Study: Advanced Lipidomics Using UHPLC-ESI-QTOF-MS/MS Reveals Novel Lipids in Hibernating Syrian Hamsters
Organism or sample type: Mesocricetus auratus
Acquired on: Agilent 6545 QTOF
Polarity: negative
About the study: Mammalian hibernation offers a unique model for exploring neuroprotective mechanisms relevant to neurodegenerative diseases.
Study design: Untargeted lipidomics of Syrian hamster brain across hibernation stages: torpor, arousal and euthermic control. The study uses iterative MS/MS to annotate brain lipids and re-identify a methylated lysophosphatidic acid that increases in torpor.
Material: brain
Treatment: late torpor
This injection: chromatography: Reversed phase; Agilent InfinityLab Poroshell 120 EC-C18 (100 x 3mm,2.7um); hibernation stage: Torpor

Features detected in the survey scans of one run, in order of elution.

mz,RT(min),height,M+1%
1020.656,11.26,2.8e3,60
960.634,11.26,1.8e3,65
1548.179,11.26,1.6e3,110
566.283,11.26,1.4e3,-
880.593,11.26,9.6e2,-
1136.557,11.26,9.3e2,-
730.288,11.26,8.2e2,-
906.536,11.26,7.7e2,-
1454.091,11.26,7.6e2,78
1476.074,11.26,7.1e2,-
872.504,11.26,6.9e2,-
835.537,11.26,1.8e3,-
811.526,11.26,1.5e3,46
917.550,11.26,8.9e2,-
790.310,11.26,7.2e2,-
866.505,11.26,7.2e2,-
972.552,11.27,4.2e3,55
126.057,11.27,2.1e3,-
1500.075,11.27,1.2e3,89
890.727,11.28,5.0e3,64
870.758,11.28,4.2e3,55
1292.086,11.28,2.6e3,92
892.554,11.28,1.7e3,-
1478.091,11.28,1.5e3,91
812.292,11.28,7.0e2,-
1161.560,11.28,6.6e2,-
996.552,11.29,4.9e3,53
876.711,11.29,4.1e3,59
904.742,11.29,3.3e3,65
1078.555,11.29,2.4e3,60
648.286,11.29,1.6e3,-
703.551,11.29,1.5e3,-
862.694,11.29,1.4e3,58
792.325,11.29,8.6e2,-
848.530,11.29,8.4e2,-
1525.079,11.29,6.8e2,-
722.524,11.29,6.5e2,-
584.541,11.30,3.4e3,45
130.943,11.30,3.2e3,-
1054.555,11.30,2.3e3,-
